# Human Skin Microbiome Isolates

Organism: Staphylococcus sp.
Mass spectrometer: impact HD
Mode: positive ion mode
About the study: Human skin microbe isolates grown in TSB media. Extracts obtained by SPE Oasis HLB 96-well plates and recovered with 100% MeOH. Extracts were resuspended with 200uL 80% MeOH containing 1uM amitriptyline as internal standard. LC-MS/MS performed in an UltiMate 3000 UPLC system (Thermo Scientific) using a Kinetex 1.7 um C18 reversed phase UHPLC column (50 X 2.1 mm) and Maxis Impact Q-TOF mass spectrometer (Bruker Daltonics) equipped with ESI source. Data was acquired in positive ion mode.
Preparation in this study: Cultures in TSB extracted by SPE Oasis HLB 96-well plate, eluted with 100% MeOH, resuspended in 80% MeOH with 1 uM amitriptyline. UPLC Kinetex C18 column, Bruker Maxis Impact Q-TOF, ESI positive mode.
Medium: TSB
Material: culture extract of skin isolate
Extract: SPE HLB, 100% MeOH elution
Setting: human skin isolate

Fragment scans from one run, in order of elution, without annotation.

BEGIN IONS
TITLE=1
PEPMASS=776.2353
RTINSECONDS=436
73.0079 5
149.0186 6
167.0315 7
194.9814 9
223.0447 18
225.0260 9
266.9858 9
281.0384 12
284.9977 15
297.0698 6
299.0485 45
300.0481 10
301.0424 6
341.0043 10
355.0595 100
356.0623 28
357.0583 22
359.0191 35
360.0194 11
361.0168 9
371.0921 29
372.0922 15
373.0837 7
374.0942 5
415.0280 5
429.0819 23
431.0807 7
445.1121 6
END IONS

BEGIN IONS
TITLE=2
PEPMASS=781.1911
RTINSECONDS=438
105.0374 18
122.0670 21
167.0307 6
223.0452 15
224.0448 5
283.0327 4
284.9947 7
299.0479 21
300.0485 9
301.0476 8
341.0110 5
355.0623 19
356.0596 15
357.0598 19
358.0574 5
359.0197 10
360.0179 5
361.0150 9
372.0942 7
373.0907 8
430.0817 5
431.0799 9
495.2624 5
551.3315 9
607.3895 10
663.4560 10
664.4644 5
781.1921 100
END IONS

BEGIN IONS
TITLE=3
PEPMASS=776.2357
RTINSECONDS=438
73.0089 7
149.0183 10
167.0328 7
194.9826 9
223.0443 27
224.0459 8
225.0271 10
281.0355 16
284.9959 28
286.9918 8
297.0681 6
299.0501 49
300.0475 21
303.0093 6
341.0068 13
355.0596 100
356.0620 33
357.0587 26
359.0193 43
360.0198 16
361.0105 6
371.0913 28
372.0938 12
373.0879 7
415.0341 8
429.0832 21
430.0832 12
431.0776 8
END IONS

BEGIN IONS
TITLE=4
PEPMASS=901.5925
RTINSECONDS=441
190.8777 1
299.2398 2
300.2455 1
313.2600 1
314.2621 1
538.4943 2
617.3177 2
618.3087 1
645.3440 5
646.3592 2
659.3631 2
660.3732 1
899.5701 1
901.5906 100
END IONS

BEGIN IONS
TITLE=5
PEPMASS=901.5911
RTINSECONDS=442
313.2624 1
341.2974 1
342.2913 1
365.0966 1
537.4839 1
538.4869 1
617.3160 2
618.3109 1
645.3474 5
646.3528 2
647.3434 1
659.3619 5
660.3698 1
687.3961 1
901.5904 100
END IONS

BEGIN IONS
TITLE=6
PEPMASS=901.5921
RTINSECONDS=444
299.2487 1
301.2549 1
313.2657 1
365.1059 1
538.4879 1
617.3137 3
618.3082 1
645.3437 4
646.3470 2
659.3582 2
660.3707 1
687.3907 2
901.5903 100
END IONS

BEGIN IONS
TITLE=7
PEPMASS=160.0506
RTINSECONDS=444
105.0393 5
115.0226 19
117.0278 7
118.0325 5
130.0360 100
131.0392 8
132.0510 16
142.0377 8
143.0446 39
144.0278 4
158.0330 3
160.0509 36
END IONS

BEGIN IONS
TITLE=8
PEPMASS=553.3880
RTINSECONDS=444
71.0464 9
85.0664 6
95.0525 12
109.0674 8
123.0870 6
225.0237 6
229.1362 19
243.2152 5
245.0955 10
263.1269 7
271.2115 14
272.2186 8
283.2475 6
285.2303 7
299.2452 55
300.2471 14
313.1686 40
313.2612 34
314.1785 7
314.2635 8
326.1954 14
341.2910 7
537.4815 12
538.4844 6
550.6274 100
551.3530 10
551.6311 49
553.3856 19
END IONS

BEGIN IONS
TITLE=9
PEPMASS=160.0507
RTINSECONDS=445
103.0203 3
115.0233 18
116.0259 4
117.0269 19
120.0236 4
129.0353 3
130.0367 100
131.0397 12
132.0519 18
143.0458 37
158.0349 5
160.0506 49
END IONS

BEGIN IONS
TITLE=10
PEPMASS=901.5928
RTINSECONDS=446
190.8758 2
284.8021 2
300.2529 2
569.3961 2
598.9294 2
617.3108 3
645.3542 4
659.3640 4
901.5936 100
END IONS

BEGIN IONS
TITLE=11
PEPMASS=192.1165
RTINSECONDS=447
77.0007 4
79.0163 11
103.0196 26
105.0369 100
106.0429 3
107.0167 13
135.0151 11
151.0397 4
END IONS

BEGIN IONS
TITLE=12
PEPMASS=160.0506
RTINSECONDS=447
79.0180 3
103.0211 5
115.0237 16
117.0279 9
120.0245 3
130.0357 100
131.0407 12
132.0527 20
140.0216 4
142.0377 9
143.0463 36
158.0357 7
160.0500 33
END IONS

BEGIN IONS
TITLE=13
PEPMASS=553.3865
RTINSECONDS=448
85.0645 9
95.0515 13
97.0686 7
109.0697 5
190.8783 13
200.1194 10
229.1366 15
245.0985 8
271.2122 9
283.2504 5
299.0514 7
299.2468 33
313.1716 15
313.2624 36
326.1965 14
327.2001 5
341.2942 6
342.2986 7
360.1835 8
439.1938 6
537.4994 7
550.6251 100
551.2449 5
551.2993 5
551.3555 8
551.5060 5
551.6329 60
553.3844 5
END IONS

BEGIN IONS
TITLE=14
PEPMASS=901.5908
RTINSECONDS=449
314.2630 2
617.3157 3
645.3524 6
646.3552 2
659.3687 2
687.4092 1
901.5936 100
END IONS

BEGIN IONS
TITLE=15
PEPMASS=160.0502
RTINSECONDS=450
77.0001 3
91.0200 4
103.0231 5
115.0233 28
116.0199 6
117.0267 17
130.0361 100
131.0394 14
132.0515 19
140.0212 5
142.0375 9
143.0451 36
158.0342 4
160.0495 34
END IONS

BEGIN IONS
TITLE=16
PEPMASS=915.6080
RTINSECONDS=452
194.9803 2
284.8076 1
300.2573 1
645.3481 7
646.3523 2
647.3472 2
673.3714 2
915.6057 100
END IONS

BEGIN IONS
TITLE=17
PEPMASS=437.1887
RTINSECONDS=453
105.0374 7
223.0732 5
229.1380 10
303.1085 11
435.2022 7
437.1876 100
END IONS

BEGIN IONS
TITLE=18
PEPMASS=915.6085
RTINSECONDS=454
340.9517 2
645.3481 3
647.3469 2
673.3655 2
856.2022 2
915.6066 100
END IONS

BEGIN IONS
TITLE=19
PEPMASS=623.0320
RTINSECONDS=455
125.9621 3
287.9341 4
289.9289 6
290.9134 4
291.9266 4
292.9117 3
309.9418 3
329.9481 3
331.9427 13
333.9378 4
351.9494 9
352.9356 4
353.9484 4
373.9554 5
393.9628 23
395.9561 5
413.9701 14
415.9660 13
416.9487 3
455.9833 19
457.9787 6
475.9901 21
477.9852 39
478.9828 4
540.0038 100
541.0061 10
558.0160 31
623.0320 70
END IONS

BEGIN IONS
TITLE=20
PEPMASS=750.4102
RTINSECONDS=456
190.8771 2
198.9567 1
219.0869 2
265.0892 1
575.4972 1
693.3510 2
709.3826 100
710.3864 42
711.3819 56
712.3826 19
713.3884 4
750.4110 2
END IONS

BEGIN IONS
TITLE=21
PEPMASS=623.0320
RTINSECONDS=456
125.9620 4
245.9196 4
269.9211 5
287.9353 5
288.9196 4
289.9300 8
290.9140 5
291.9274 4
309.9395 4
329.9470 5
331.9442 17
333.9399 6
351.9513 13
353.9470 5
373.9547 5
393.9628 25
395.9586 4
413.9689 19
415.9676 15
455.9838 22
457.9792 8
475.9897 23
477.9858 42
540.0041 100
541.0085 10
558.0148 36
559.0178 4
623.0320 76
END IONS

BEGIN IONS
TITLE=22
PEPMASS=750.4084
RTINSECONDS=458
190.8804 1
283.2510 2
653.3094 1
693.3513 3
694.3547 1
695.3603 1
709.2358 2
709.3828 100
710.3890 50
711.3837 52
712.3849 23
713.3915 3
750.4101 3
END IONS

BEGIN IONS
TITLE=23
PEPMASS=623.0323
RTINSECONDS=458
125.9621 4
269.9218 5
287.9348 4
289.9299 6
290.9125 4
291.9250 3
311.9349 4
329.9490 4
331.9419 11
333.9376 4
351.9509 9
353.9465 5
373.9553 6
393.9632 24
395.9601 5
413.9714 16
415.9668 15
455.9831 17
457.9782 8
475.9888 19
477.9851 40
478.9838 4
540.0038 100
541.0047 9
558.0159 33
623.0323 67
END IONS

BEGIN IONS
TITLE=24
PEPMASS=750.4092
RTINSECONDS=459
171.0392 1
198.9607 1
284.2513 1
311.1400 1
437.1934 1
693.3542 3
694.3631 1
709.3818 100
710.3863 47
711.3817 54
712.3859 17
713.3895 4
714.4026 1
END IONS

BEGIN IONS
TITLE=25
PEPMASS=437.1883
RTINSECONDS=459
105.0375 7
229.1359 9
267.0985 6
435.2221 5
437.1902 100
END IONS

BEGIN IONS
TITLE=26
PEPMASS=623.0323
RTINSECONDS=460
125.9623 5
269.9218 5
274.9184 4
287.9330 4
289.9297 5
290.9130 5
311.9334 4
329.9466 6
331.9428 12
333.9409 4
351.9500 10
352.9361 4
353.9455 5
373.9549 5
393.9632 23
395.9609 5
413.9705 15
415.9671 16
455.9822 20
457.9792 6
475.9892 28
477.9844 40
478.9888 4
540.0041 100
541.0093 9
558.0149 35
559.0173 4
623.0313 83
END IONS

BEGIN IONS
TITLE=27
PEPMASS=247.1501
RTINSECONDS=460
83.0248 3
98.0244 2
107.0291 7
120.0496 6
124.0573 100
125.0591 7
148.0601 24
154.0481 6
165.0875 11
172.0844 2
189.0896 2
END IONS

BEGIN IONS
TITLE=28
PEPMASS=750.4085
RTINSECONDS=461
283.2464 1
437.1960 1
654.4213 1
693.3556 2
695.3552 1
709.3824 100
710.3853 53
711.3828 52
712.3821 21
713.3895 4
END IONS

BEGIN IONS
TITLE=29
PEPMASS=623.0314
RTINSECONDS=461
204.9550 4
269.9233 5
289.9303 9
290.9144 6
291.9244 4
309.9356 4
311.9373 4
331.9433 13
333.9390 4
351.9497 10
352.9363 5
353.9457 5
371.9601 4
373.9554 4
391.9662 4
393.9607 24
395.9586 6
413.9692 14
415.9667 14
455.9826 22
457.9785 7
475.9877 25
477.9855 39
478.9830 4
540.0036 100
541.0069 9
558.0149 32
623.0312 75
END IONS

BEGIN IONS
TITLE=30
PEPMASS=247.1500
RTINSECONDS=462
83.0237 2
98.0284 2
107.0274 12
120.0511 7
124.0569 100
125.0596 6
148.0604 13
149.0624 3
154.0478 6
165.0891 6
END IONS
